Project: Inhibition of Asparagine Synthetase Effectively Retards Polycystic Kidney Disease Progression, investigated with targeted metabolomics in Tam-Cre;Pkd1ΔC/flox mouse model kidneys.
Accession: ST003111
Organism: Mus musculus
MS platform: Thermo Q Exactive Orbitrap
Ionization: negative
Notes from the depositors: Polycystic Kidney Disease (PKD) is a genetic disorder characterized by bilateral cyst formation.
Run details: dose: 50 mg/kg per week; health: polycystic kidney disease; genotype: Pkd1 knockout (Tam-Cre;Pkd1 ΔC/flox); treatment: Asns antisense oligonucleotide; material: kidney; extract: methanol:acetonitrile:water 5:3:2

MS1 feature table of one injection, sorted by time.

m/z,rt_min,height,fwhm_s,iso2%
160.936,1.84,4.9e5,13,-
187.134,1.84,4.8e5,2,-
89.024,1.84,2.3e5,55,-
498.290,1.84,2.2e5,2,-
500.657,1.84,1.6e5,1,-
365.034,1.84,1.4e5,1,-
317.124,1.84,1.3e5,3,-
262.096,1.84,1.3e5,1,-
269.085,1.84,1.1e5,1,-
301.121,1.84,9.4e4,1,-
319.140,1.84,6.1e4,4,-
235.101,1.84,5.7e4,2,-
229.145,1.84,4.4e5,2,-
335.060,1.84,3.8e5,1,-
525.665,1.84,3.7e5,1,-
513.665,1.84,3.1e5,1,-
121.030,1.84,2.8e5,4,-
271.119,1.84,1.2e5,3,-
537.665,1.84,1.0e5,1,-
161.046,1.84,9.0e4,40,-
243.124,1.84,8.5e4,10,-
259.119,1.84,7.4e4,10,-
356.016,1.84,5.4e4,4,-
307.195,1.84,2.4e5,2,-
377.022,1.84,1.7e5,4,-
330.134,1.84,1.7e5,1,-
87.009,1.84,1.5e5,11,-
101.024,1.84,1.5e5,44,-
363.060,1.84,1.2e5,3,-
377.076,1.84,9.5e4,3,-
341.000,1.84,8.9e4,4,-
146.966,1.84,8.4e4,5,-
434.991,1.84,8.2e4,4,-
223.101,1.84,7.9e4,2,-
661.276,1.84,7.9e4,1,-
346.169,1.84,5.9e4,2,-
177.095,1.84,5.5e4,3,-
249.153,1.85,5.3e5,2,-
286.087,1.85,5.2e5,5,-
300.043,1.85,2.8e5,3,-
340.002,1.85,2.4e5,5,-
175.080,1.85,1.8e5,4,-
362.970,1.85,1.7e5,1,-
380.051,1.85,1.7e5,4,-
318.980,1.85,1.5e5,1,-
329.161,1.85,1.4e5,3,-
185.082,1.85,1.4e5,5,-
241.108,1.85,1.2e5,4,-
489.238,1.85,9.4e4,1,-
416.980,1.85,9.0e4,3,-
425.232,1.85,6.2e4,1,-
304.036,1.85,6.0e4,7,-
223.064,1.85,5.7e4,5,-
389.218,1.85,5.5e4,3,-
127.001,1.85,6.0e5,13,-
449.150,1.85,4.7e5,1,-
112.986,1.85,4.4e5,4,-
501.665,1.85,2.6e5,2,-
276.054,1.85,1.9e5,4,-
344.154,1.85,1.3e5,1,-
325.148,1.85,1.1e5,2,-
387.202,1.85,9.1e4,5,-
355.029,1.85,7.8e4,4,-
305.179,1.85,7.1e4,5,-
269.103,1.85,6.9e4,3,-
313.148,1.85,6.8e4,2,-
355.019,1.85,6.2e4,5,-
142.051,1.85,5.4e4,12,-
363.166,1.85,5.4e4,2,-
302.073,1.86,6.1e5,5,-
514.673,1.86,2.5e5,2,-
333.111,1.86,1.4e5,1,-
281.088,1.86,1.2e5,5,-
317.161,1.86,1.2e5,5,-
283.110,1.86,1.1e5,1,-
259.155,1.86,8.9e4,4,-
373.150,1.86,7.4e4,2,-
179.071,1.86,7.2e4,6,-
223.101,1.86,7.2e4,2,-
381.048,1.86,6.6e4,4,-
271.191,1.86,5.9e4,5,-
286.083,1.86,5.9e5,6,-
117.929,1.86,5.8e5,5,-
313.129,1.86,3.3e5,1,-
345.050,1.86,2.3e5,9,-
257.103,1.86,1.2e5,3,-
359.135,1.86,1.1e5,2,-
222.067,1.86,8.1e4,6,-
367.032,1.86,7.9e4,3,-
278.051,1.86,7.2e4,5,-
337.009,1.86,7.1e4,4,-
273.098,1.86,5.9e4,6,-
256.846,1.86,5.3e4,5,-
159.066,1.86,5.3e4,7,-
321.081,1.87,1.4e5,5,-
307.065,1.87,1.2e5,5,-
273.153,1.87,1.0e5,2,-
135.045,1.87,9.7e4,2,-
261.026,1.87,9.2e4,7,-
352.188,1.87,5.8e4,1,-
366.203,1.87,5.6e4,2,-
287.080,1.87,5.2e5,5,-
267.073,1.87,2.0e5,5,-
368.977,1.87,1.7e5,1,-
301.158,1.87,1.6e5,1,-
327.164,1.87,1.6e5,2,-
159.939,1.87,1.3e5,11,-
326.122,1.87,1.1e5,3,-
131.035,1.87,5.6e4,5,-
335.226,1.87,5.2e4,2,-
412.966,1.88,2.8e5,1,-
333.156,1.88,1.1e5,3,-
321.156,1.88,7.8e4,2,-
121.030,1.88,4.2e5,4,-
237.117,1.88,2.3e5,1,-
276.058,1.88,1.3e5,5,-
230.122,1.88,9.3e4,2,-
591.354,1.88,6.9e4,1,-
375.202,1.88,6.3e4,5,-
325.166,1.88,5.2e4,4,-
146.025,1.88,3.8e5,3,-
436.283,1.88,2.1e5,4,-
392.211,1.88,1.3e5,2,-
113.061,1.88,9.1e4,4,-
287.169,1.88,9.1e4,3,-
573.292,1.88,7.5e4,1,-
267.160,1.88,7.1e4,4,-
278.055,1.88,5.5e4,5,-
293.143,1.89,6.0e5,1,34
211.134,1.89,2.4e5,1,-
265.130,1.89,1.1e5,1,-
355.195,1.89,8.6e4,4,-
343.158,1.89,8.0e4,2,-
646.334,1.89,7.3e4,2,-
320.190,1.89,6.8e4,1,-
421.149,1.89,5.9e4,2,-
285.117,1.89,3.9e5,1,-
482.261,1.89,2.2e5,2,-
305.033,1.89,1.9e5,7,-
263.169,1.89,1.4e5,2,-
155.071,1.89,9.9e4,10,-
636.261,1.89,8.8e4,2,-
317.197,1.89,7.6e4,2,-
205.107,1.89,7.3e4,5,-
347.171,1.89,7.2e4,5,-
371.214,1.89,6.3e4,1,-
504.310,1.89,5.6e4,2,-
359.066,1.90,4.0e5,8,13
255.010,1.90,3.0e5,2,-
201.150,1.90,2.6e5,1,-
201.113,1.90,2.2e5,2,-
135.045,1.90,1.8e5,2,-
341.179,1.90,1.4e5,2,-
403.234,1.90,1.3e5,2,-
342.101,1.90,1.3e5,2,-
153.092,1.90,1.0e5,1,-
305.161,1.90,1.0e5,5,-
353.179,1.90,9.5e4,2,-
324.179,1.90,8.3e4,2,-
379.216,1.90,8.3e4,2,-
225.150,1.90,8.0e4,3,-
580.326,1.90,7.2e4,2,-
253.108,1.90,7.2e4,4,-
569.366,1.90,6.2e4,4,-
366.163,1.90,5.7e4,1,-
185.118,1.90,4.6e5,2,-
241.145,1.90,1.6e5,4,-
240.994,1.90,1.5e5,2,-
310.164,1.90,1.3e5,2,-
193.087,1.90,7.1e4,3,-
197.118,1.90,6.0e4,6,-
301.184,1.90,6.0e4,2,-
231.087,1.90,5.5e4,2,-
387.166,1.90,5.5e4,5,-
283.137,1.91,2.6e5,1,-
182.989,1.91,2.4e5,2,-
304.213,1.91,1.5e5,1,-
329.234,1.91,1.3e5,2,-
540.331,1.91,1.2e5,2,-
286.202,1.91,7.6e4,1,-
315.175,1.91,6.3e4,1,-
327.145,1.91,5.8e4,8,-
582.378,1.91,4.8e5,4,-
106.041,1.91,3.1e5,1,-
534.985,1.91,2.2e5,1,-
246.153,1.91,1.7e5,1,-
69.296,1.91,1.4e5,1,-
520.368,1.91,1.2e5,1,-
328.232,1.91,5.3e4,4,-
161.100,1.92,6.2e5,10,-
555.376,1.92,5.8e5,1,-
345.172,1.92,4.7e5,1,-
225.062,1.92,2.2e5,2,-
568.362,1.92,2.1e5,4,-
604.362,1.92,1.7e5,2,-
313.115,1.92,1.6e5,8,-
315.145,1.92,1.5e5,5,-
540.367,1.92,1.4e5,4,-
166.040,1.92,8.9e4,1,-
357.174,1.92,8.1e4,1,-
664.420,1.92,7.9e4,5,-
221.127,1.92,6.9e4,3,-
590.346,1.92,6.0e4,1,-
579.305,1.92,5.3e4,6,-
278.184,1.92,3.2e5,2,-
263.165,1.92,2.0e5,1,-
515.290,1.92,1.1e5,1,-
301.129,1.92,1.1e5,3,-
476.979,1.92,1.1e5,1,-
641.091,1.92,8.2e4,22,-
449.130,1.92,6.0e4,6,-
213.056,1.92,6.0e4,1,-
309.153,1.93,3.6e5,2,-
595.289,1.93,3.2e5,1,-
661.366,1.93,2.8e5,2,-
307.159,1.93,1.6e5,1,-
79.958,1.93,1.6e5,3,-
479.301,1.93,1.6e5,1,-
444.243,1.93,1.5e5,2,-
575.344,1.93,1.4e5,1,-
407.281,1.93,9.6e4,1,-
224.122,1.93,8.9e4,5,-
253.051,1.93,8.7e4,1,-
217.854,1.93,8.0e4,4,-
254.176,1.93,7.5e4,1,-
360.191,1.93,7.1e4,3,-
379.197,1.93,6.0e4,4,-
401.182,1.93,5.4e4,5,-
78.919,1.93,5.0e5,16,-
244.138,1.93,4.6e5,3,-
129.092,1.93,4.2e5,2,-
266.148,1.93,4.2e5,1,-
587.308,1.93,2.8e5,1,-
568.268,1.93,2.5e5,2,-
543.339,1.93,2.4e5,1,-
333.135,1.93,1.9e5,1,-
397.078,1.93,1.6e5,1,-
414.232,1.93,1.4e5,1,-
144.046,1.93,1.4e5,3,-
347.151,1.93,1.4e5,1,-
365.140,1.93,1.4e5,1,-
520.268,1.93,1.2e5,2,-
221.128,1.93,9.8e4,5,-
68.810,1.93,9.5e4,1,-
238.098,1.93,9.3e4,9,-
238.102,1.93,9.2e4,9,-
156.991,1.93,9.1e4,20,-
365.073,1.93,4.7e5,1,-
216.854,1.93,3.1e5,3,-
239.067,1.93,2.5e5,1,-
649.329,1.93,1.4e5,1,-
249.150,1.93,1.1e5,1,-
99.045,1.93,8.5e4,15,-
209.155,1.93,7.3e4,3,-
96.960,1.93,7.0e4,1,-
113.024,1.93,6.0e4,6,-
283.104,1.94,4.5e5,9,-
79.957,1.94,4.2e5,4,-
359.187,1.94,3.2e5,3,-
89.024,1.94,2.2e5,10,-
569.391,1.94,1.9e5,1,-
223.125,1.94,1.3e5,9,-
127.040,1.94,8.3e4,2,-
531.284,1.94,7.5e4,2,-
343.176,1.94,7.4e4,5,-
749.572,1.94,7.3e4,8,-
429.250,1.94,6.5e4,2,-
583.407,1.94,3.9e5,1,-
321.174,1.94,3.8e5,2,-
253.145,1.94,3.2e5,2,-
253.093,1.94,1.6e5,8,-
321.210,1.94,1.5e5,2,-
621.495,1.94,1.5e5,1,-
270.208,1.94,9.7e4,2,-
622.372,1.94,9.7e4,3,-
529.306,1.94,8.2e4,1,-
445.208,1.94,5.7e4,3,-
843.587,1.94,5.4e4,1,-
69.009,1.94,5.2e4,3,-
223.118,1.95,5.2e5,11,-
323.169,1.95,3.7e5,2,-
303.200,1.95,3.7e5,2,-
243.160,1.95,3.4e5,2,-
675.382,1.95,2.7e5,2,-
287.186,1.95,1.2e5,3,-
688.420,1.95,9.5e4,4,-
403.197,1.95,9.2e4,3,-
699.473,1.95,7.9e4,2,-
571.289,1.95,5.7e5,1,-
462.299,1.95,4.8e5,3,-
531.273,1.95,2.9e5,1,-
603.376,1.95,2.8e5,2,-
379.156,1.95,2.1e5,2,-
77.792,1.95,1.5e5,1,-
527.782,1.95,1.3e5,1,-
169.087,1.95,1.2e5,7,-
655.198,1.95,9.4e4,1,-
645.305,1.95,8.8e4,1,-
331.176,1.95,8.1e4,11,-
209.103,1.95,7.9e4,6,-
261.985,1.95,7.2e4,5,-
182.955,1.95,7.1e4,8,-
161.936,1.95,6.4e4,1,-
507.273,1.96,4.4e5,1,-
411.094,1.96,3.3e5,1,-
496.268,1.96,2.3e5,1,-
295.086,1.96,1.2e5,10,-
407.244,1.96,9.6e4,1,-
80.002,1.96,5.5e4,2,-
836.581,1.96,5.3e4,3,-
297.120,1.96,4.3e5,8,-
597.305,1.96,3.4e5,2,-
528.273,1.96,2.1e5,2,-
522.284,1.96,1.9e5,2,-
183.013,1.96,1.6e5,3,-
398.237,1.96,1.4e5,1,-
597.423,1.96,9.2e4,1,-
891.595,1.96,7.0e4,7,-
345.155,1.96,6.9e4,7,-
298.119,1.96,5.7e4,6,-
359.207,1.96,5.6e4,2,-
303.181,1.96,5.5e4,4,-
138.020,1.97,4.7e5,2,-
366.222,1.97,3.3e5,3,-
434.237,1.97,3.3e5,1,-
329.197,1.97,2.8e5,2,-
410.237,1.97,2.2e5,1,-
386.237,1.97,2.1e5,1,-
373.203,1.97,2.0e5,2,-
317.216,1.97,1.9e5,2,-
161.914,1.97,1.6e5,6,-
255.160,1.97,1.3e5,5,-
332.174,1.97,1.2e5,2,-
208.105,1.97,1.1e5,10,-
617.392,1.97,1.1e5,2,-
239.095,1.97,8.1e4,4,-
777.576,1.97,7.7e4,10,-
389.325,1.97,7.2e4,2,-
205.107,1.97,6.5e4,2,-
405.141,1.97,3.5e5,2,-
329.176,1.97,1.9e5,2,-
689.398,1.97,1.8e5,2,-
256.192,1.97,1.4e5,1,-
401.218,1.97,1.0e5,4,-
434.258,1.97,8.2e4,2,-
76.304,1.97,7.7e4,1,-
341.179,1.97,7.7e4,1,-
387.219,1.97,7.7e4,2,-
337.185,1.97,2.2e5,3,-
631.407,1.97,1.4e5,1,-
393.172,1.97,1.3e5,3,-
377.298,1.97,1.3e5,2,-
791.564,1.97,1.1e5,3,-
359.171,1.97,1.1e5,8,-
123.902,1.97,7.3e4,5,-
399.202,1.97,7.2e4,6,-
287.223,1.97,6.5e4,2,-
825.585,1.97,6.2e4,2,-
747.566,1.98,4.6e5,11,-
374.201,1.98,2.8e5,1,-
425.110,1.98,2.5e5,1,-
557.288,1.98,2.5e5,2,-
651.376,1.98,1.9e5,1,-
483.273,1.98,1.8e5,1,-
177.092,1.98,1.7e5,2,-
81.296,1.98,1.4e5,1,-
709.366,1.98,9.0e4,2,-
474.344,1.98,8.5e4,2,-
415.197,1.98,7.9e4,8,-
856.605,1.98,7.3e4,11,-
150.002,1.98,5.3e5,2,-
277.144,1.98,3.2e5,1,-
556.268,1.98,3.1e5,1,-
362.237,1.98,2.5e5,1,-
323.190,1.98,2.2e5,1,-
763.588,1.98,1.6e5,6,-
746.553,1.98,1.6e5,7,-
311.187,1.98,1.2e5,3,-
168.030,1.98,6.4e4,1,-
509.288,1.99,3.8e5,2,-
713.352,1.99,2.5e5,1,-
258.153,1.99,2.2e5,3,-
313.145,1.99,1.4e5,1,-
329.234,1.99,1.2e5,3,-
776.545,1.99,1.1e5,8,-
221.114,1.99,7.8e4,4,-
95.025,1.99,6.7e4,3,-
529.305,1.99,3.8e5,1,-
388.253,1.99,2.4e5,1,-
299.186,1.99,1.9e5,2,-
480.309,1.99,1.4e5,2,-
215.129,1.99,1.2e5,2,-
436.253,1.99,1.2e5,2,-
272.169,1.99,1.1e5,2,-
612.261,1.99,8.6e4,1,-
231.087,1.99,6.4e4,6,-
199.134,2.00,4.9e5,2,-
573.331,2.00,3.4e5,1,-
485.249,2.00,2.9e5,1,-
604.362,2.00,2.5e5,2,-
